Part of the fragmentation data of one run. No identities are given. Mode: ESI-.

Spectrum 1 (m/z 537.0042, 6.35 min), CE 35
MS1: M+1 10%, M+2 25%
m/z	height
124.0058	100.0
286.9769	5.7

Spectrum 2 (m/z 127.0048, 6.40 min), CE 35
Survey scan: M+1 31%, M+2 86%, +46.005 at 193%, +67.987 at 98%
m/z	height
54.9442	3.9
56.9353	4.4
57.0331	27.4
58.9924	100.0
67.0174	87.4
68.9942	88.1
71.0122	12.1
72.9915	7.8
83.0122	10.8
85.0279	27.5
87.0072	6.6

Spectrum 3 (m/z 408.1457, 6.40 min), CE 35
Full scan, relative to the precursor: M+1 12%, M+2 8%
m/z	height
79.9558	4.7
124.0059	100.0

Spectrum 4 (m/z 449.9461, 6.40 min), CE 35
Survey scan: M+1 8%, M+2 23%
m/z	height
124.0058	100.0

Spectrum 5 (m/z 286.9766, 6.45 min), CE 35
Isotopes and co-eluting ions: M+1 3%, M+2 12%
m/z	height
79.9557	5.2
124.0058	100.0

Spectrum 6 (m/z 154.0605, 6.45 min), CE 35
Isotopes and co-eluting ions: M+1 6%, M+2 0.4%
m/z	height
67.0287	2.5
72.0076	6.5
80.0365	4.4
81.0443	4.8
93.0443	35.8
108.0552	6.0
109.0393	3.2
110.0707	13.8
118.0395	1.8
134.0342	0.8
136.0500	6.5
137.0340	33.4
151.0374	1.0
154.0605	100.0

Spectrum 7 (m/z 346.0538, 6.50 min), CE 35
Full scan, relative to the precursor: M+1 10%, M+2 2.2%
m/z	height
78.9575	100.0
96.9681	37.1
134.0456	14.4
138.9783	2.5
150.9786	4.8
210.9995	2.3
346.0540	4.6

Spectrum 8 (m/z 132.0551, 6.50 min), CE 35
m/z	height
54.8958	67.6
73.9436	86.3
76.9685	100.0
96.8788	99.8
119.9607	86.9

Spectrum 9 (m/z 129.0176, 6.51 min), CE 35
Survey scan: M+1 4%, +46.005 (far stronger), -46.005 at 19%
m/z	height
61.7761	40.5
65.0129	100.0
74.0232	93.9
89.0134	48.7
106.2220	42.2

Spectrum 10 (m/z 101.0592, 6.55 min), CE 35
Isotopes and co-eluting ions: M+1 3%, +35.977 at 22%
m/z	height
54.6328	40.2
57.3294	36.3
59.0123	100.0
67.6223	43.9
70.4925	46.8
76.2499	44.0

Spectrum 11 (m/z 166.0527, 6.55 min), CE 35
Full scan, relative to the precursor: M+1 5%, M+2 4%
m/z	height
79.9557	36.4
80.9636	2.8
166.0528	100.0

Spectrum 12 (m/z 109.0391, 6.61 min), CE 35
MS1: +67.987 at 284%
m/z	height
55.0173	8.6
71.0125	10.4
74.0795	9.0
83.0124	100.0

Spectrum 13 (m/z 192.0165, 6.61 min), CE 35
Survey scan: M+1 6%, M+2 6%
m/z	height
71.0125	13.7
78.9575	100.0
81.0444	11.8
82.0477	11.1
82.9602	7.9
101.0228	14.4
112.0265	9.2
113.0223	10.8

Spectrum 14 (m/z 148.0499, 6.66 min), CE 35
m/z	height
59.0124	70.8
71.0124	100.0
72.9914	41.9
88.0573	42.0
89.0230	61.3

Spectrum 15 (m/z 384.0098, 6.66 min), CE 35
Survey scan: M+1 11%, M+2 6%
m/z	height
78.9575	21.3
96.9680	2.4
134.0455	100.0
138.9785	4.2
192.9892	4.0
211.0000	2.2

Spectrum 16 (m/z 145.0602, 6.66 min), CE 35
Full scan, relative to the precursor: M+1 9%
m/z	height
58.0282	2.8
71.0124	3.7
72.0076	5.9
72.9917	1.9
74.0232	9.7
82.0282	4.0
84.0439	20.3
86.0232	3.1
97.0390	3.9
98.0230	4.8
99.0551	2.4
101.0705	16.6
107.0235	4.8
109.0391	21.4
115.0020	2.8
125.0340	16.8
127.0497	81.2
128.0337	36.0
145.0602	100.0

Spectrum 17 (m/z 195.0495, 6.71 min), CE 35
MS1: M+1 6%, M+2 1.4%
m/z	height
59.0123	7.3
71.0123	9.3
72.9916	6.8
75.0072	100.0
85.0277	9.3
87.0072	13.7
89.0228	9.9
99.0071	17.7
101.0229	3.3
111.0068	3.4
129.0176	37.6
159.0282	17.7
177.0385	4.6
195.0493	63.2

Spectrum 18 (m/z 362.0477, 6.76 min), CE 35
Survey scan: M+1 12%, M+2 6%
m/z	height
74.0232	2.4
87.0072	7.1
88.0388	2.8
116.0337	100.0

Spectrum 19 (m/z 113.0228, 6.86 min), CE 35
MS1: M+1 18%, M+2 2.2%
m/z	height
59.0123	16.4
59.9837	9.1
71.0122	25.6
71.0486	24.5
86.0313	13.7
87.0072	100.0
87.0346	21.6

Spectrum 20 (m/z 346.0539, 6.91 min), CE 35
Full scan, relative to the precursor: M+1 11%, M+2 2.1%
m/z	height
78.9575	100.0
96.9680	35.0
134.0456	13.6
138.9784	2.1
150.9784	5.1
211.0002	2.3
346.0547	3.9

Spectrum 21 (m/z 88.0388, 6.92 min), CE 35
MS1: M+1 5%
m/z	height
88.0388	100.0

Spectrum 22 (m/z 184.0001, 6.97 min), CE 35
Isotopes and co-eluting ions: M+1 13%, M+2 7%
m/z	height
100.0388	5.2
165.9899	2.4
166.9926	0.7
184.0001	100.0

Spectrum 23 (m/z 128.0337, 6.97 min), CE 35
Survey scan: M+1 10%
m/z	height
82.0283	2.7
84.0440	0.9
128.0337	100.0

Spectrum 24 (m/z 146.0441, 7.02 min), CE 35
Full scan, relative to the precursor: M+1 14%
m/z	height
102.0545	100.0
128.0337	50.8
146.0442	38.8

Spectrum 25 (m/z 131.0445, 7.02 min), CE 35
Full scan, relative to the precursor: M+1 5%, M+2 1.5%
m/z	height
81.9134	27.6
89.0424	26.7
104.9228	28.4
106.0397	43.6
107.9720	27.9
115.9189	100.0
116.0232	43.3

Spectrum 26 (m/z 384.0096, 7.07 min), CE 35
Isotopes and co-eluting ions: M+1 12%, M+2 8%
m/z	height
50.0044	2.4
61.0713	2.9
78.9576	20.6
108.0107	4.2
111.1144	3.2
134.0456	100.0
183.0159	7.7
345.8866	3.4

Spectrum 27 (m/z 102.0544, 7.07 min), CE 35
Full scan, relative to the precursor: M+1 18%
m/z	height
52.1350	1.0
73.0280	1.3
82.7587	1.3
99.1584	1.4
102.0545	100.0

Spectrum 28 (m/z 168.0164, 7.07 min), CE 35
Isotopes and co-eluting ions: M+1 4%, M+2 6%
m/z	height
81.9516	4.5
86.0232	4.7
88.0388	100.0
96.9793	2.6
98.0231	2.4
100.0388	30.4
140.0312	6.0
168.0154	11.1

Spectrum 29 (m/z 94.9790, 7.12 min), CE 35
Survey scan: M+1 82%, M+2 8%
m/z	height
76.9685	100.0
94.9790	58.4

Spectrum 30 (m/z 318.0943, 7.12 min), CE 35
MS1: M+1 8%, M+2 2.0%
m/z	height
60.9916	24.4
78.9574	50.6
88.0388	12.7
96.9679	11.2
122.9837	4.7
124.9993	36.6
152.9940	23.4
167.0099	3.7
171.0047	100.0
181.0258	7.3
182.0571	11.8
197.0204	23.0
226.0470	11.2
256.0935	3.0

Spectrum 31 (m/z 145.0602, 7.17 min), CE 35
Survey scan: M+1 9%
m/z	height
58.0283	3.9
71.0124	2.4
72.0075	3.9
74.0233	6.8
82.0281	2.2
84.0439	20.7
86.0233	3.5
97.0390	2.0
98.0236	2.6
99.0547	3.7
101.0705	12.7
107.0236	4.2
109.0392	17.8
118.0395	2.1
125.0341	13.8
126.0987	1.6
127.0497	77.9
128.0337	33.4
145.0602	100.0

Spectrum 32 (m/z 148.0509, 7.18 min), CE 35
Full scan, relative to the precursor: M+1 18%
m/z	height
71.0121	2.1
78.9575	100.0
89.0414	2.1
104.0611	7.2
105.0646	6.5
131.0437	7.9

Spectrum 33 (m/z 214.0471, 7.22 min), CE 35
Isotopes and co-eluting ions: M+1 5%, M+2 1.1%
m/z	height
78.9574	71.9
140.0101	100.0
152.9942	23.5
171.0046	2.7
214.0471	37.0

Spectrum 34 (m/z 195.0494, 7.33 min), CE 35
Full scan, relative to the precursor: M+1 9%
m/z	height
56.9943	5.4
59.0123	6.2
71.0122	7.0
72.9915	9.8
75.0072	100.0
78.9577	14.3
85.0281	6.8
87.0072	15.1
87.9512	2.6
89.0229	13.8
94.9789	2.4
99.0071	9.5
124.0082	10.3
129.0177	32.3
138.9395	5.1
155.0140	2.3
156.9508	4.2
159.0278	9.6
177.0385	13.4
195.0494	71.3

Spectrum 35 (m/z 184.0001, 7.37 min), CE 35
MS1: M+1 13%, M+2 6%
m/z	height
78.9575	0.5
80.9617	1.1
98.0232	0.8
100.0388	6.5
165.9897	2.9
184.0002	100.0

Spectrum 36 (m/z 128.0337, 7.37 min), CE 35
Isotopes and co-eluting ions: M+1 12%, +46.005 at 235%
m/z	height
57.9272	0.5
69.9044	0.6
82.0283	2.7
128.0337	100.0

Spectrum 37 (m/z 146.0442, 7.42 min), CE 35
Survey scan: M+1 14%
m/z	height
102.0544	100.0
128.0337	48.0
146.0441	37.5

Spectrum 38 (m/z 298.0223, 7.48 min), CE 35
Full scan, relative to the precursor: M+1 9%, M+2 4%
m/z	height
78.9575	100.0
96.9681	10.9

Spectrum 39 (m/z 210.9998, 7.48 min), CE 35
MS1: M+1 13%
m/z	height
54.0724	7.5
71.0123	12.3
78.9576	100.0
96.9681	35.6
199.8796	9.4
200.8495	9.6

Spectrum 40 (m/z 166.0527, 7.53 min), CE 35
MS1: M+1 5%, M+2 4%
m/z	height
78.9574	0.8
79.9557	36.1
80.9635	2.8
166.0527	100.0

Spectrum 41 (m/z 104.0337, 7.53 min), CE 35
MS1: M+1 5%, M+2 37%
m/z	height
72.0075	97.1
74.0232	100.0
104.0337	61.6

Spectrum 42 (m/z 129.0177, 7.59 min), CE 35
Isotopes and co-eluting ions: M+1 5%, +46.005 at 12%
m/z	height
70.0285	27.8
79.8826	18.3
85.0278	34.5
87.0435	100.0
113.0338	26.1
114.0180	87.7

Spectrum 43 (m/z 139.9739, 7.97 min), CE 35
m/z	height
78.9575	100.0

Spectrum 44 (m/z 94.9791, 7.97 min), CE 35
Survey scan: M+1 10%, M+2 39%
m/z	height
76.9685	100.0
94.9791	58.7

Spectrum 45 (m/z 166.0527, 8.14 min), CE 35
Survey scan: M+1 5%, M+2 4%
m/z	height
79.9557	35.1
80.9636	3.2
166.0528	100.0

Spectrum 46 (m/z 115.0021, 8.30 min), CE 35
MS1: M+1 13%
m/z	height
71.0123	100.0
71.0487	4.0
115.0021	15.4

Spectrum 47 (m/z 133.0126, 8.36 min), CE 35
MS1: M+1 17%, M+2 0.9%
m/z	height
71.0123	40.9
72.9916	9.0
89.0228	8.0
115.0020	100.0
133.0126	37.1

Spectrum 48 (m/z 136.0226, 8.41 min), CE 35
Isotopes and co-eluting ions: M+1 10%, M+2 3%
m/z	height
73.0190	25.8
73.9950	5.4
74.0224	16.3
74.9984	5.1
91.0295	5.0
92.0329	3.3
109.9405	8.4
118.0121	100.0
136.0226	43.0

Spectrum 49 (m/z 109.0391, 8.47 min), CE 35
m/z	height
51.7736	40.8
56.6707	44.8
63.9564	59.8
66.5242	44.4
76.8665	50.4
76.9037	44.5
78.9574	100.0
91.1815	54.3
100.8020	47.9

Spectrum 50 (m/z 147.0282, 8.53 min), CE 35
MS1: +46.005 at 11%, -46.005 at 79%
m/z	height
52.9464	74.7
55.6737	73.2
84.0327	93.5
98.7954	89.0
135.6571	99.9
136.4102	100.0
142.1193	90.3

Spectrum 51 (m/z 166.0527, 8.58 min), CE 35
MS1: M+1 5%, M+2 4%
m/z	height
79.9558	38.1
80.9636	2.7
166.0528	100.0

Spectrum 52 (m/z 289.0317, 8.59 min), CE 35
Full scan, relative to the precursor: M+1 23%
m/z	height
78.9575	20.0
96.9680	100.0
133.0123	2.4
138.9786	5.5
198.9995	3.5

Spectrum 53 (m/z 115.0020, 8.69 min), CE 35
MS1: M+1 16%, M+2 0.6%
m/z	height
71.0123	100.0
115.0021	13.9

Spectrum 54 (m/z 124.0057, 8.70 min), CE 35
m/z	height
79.9558	40.5
124.0059	100.0

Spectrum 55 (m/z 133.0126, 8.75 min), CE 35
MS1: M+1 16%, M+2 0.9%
m/z	height
71.0123	41.4
72.9916	9.1
89.0229	6.9
115.0021	100.0
133.0127	36.9

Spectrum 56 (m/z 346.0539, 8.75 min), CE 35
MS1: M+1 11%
m/z	height
63.9214	6.3
78.9576	100.0
96.9679	29.8
128.0338	15.8
129.9450	7.4
134.0454	18.0
145.1611	7.8

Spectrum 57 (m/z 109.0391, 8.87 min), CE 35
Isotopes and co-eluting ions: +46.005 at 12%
m/z	height
54.7666	28.8
57.1048	28.1
65.2831	30.5
68.0126	59.3
75.2313	33.1
78.9575	100.0
83.0124	57.6
94.2640	33.2
100.3574	33.2

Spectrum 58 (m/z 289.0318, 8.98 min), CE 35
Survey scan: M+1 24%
m/z	height
78.9575	21.4
88.0388	2.1
95.0238	3.0
96.9681	100.0
115.0019	3.6
131.0810	11.7
132.0284	15.1
138.9789	4.3
156.0762	2.9
173.1027	6.8
199.0000	3.4
232.9219	2.7

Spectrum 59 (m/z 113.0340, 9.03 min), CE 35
m/z	height
51.0128	12.5
68.9942	100.0
85.0281	36.0
95.0483	17.1
113.0339	46.5

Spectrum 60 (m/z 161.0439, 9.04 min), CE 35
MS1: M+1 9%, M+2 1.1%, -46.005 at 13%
m/z	height
56.9943	100.0
71.0124	18.0
78.9574	16.1
96.9648	85.8
101.0229	20.5
121.0500	23.2
122.9660	89.0
136.0502	15.5
140.9764	91.5

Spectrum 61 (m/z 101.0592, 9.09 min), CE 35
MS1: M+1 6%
m/z	height
56.0263	75.9
65.9111	85.5
70.7173	64.9
74.8074	69.2
78.1047	72.8
85.7198	84.7
91.1871	100.0
92.4739	91.3

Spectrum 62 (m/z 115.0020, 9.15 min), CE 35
m/z	height
59.0124	7.0
71.0123	100.0
71.0487	32.0
73.0393	9.4
73.9858	8.4
89.9690	7.7
97.8854	8.0
115.0021	12.2

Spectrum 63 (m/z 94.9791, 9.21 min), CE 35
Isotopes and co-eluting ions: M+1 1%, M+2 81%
m/z	height
76.9685	100.0
94.9791	59.0

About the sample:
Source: Mus musculus
MS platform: Thermo Q Exactive Orbitrap
Sample: method: HILIC, polarity switching, 13C-glucose tracing; genotype: wild type; material: placenta; chromatography: HILIC; SeQuant ZIC-HILIC (150 x 2.1mm,5um)
Data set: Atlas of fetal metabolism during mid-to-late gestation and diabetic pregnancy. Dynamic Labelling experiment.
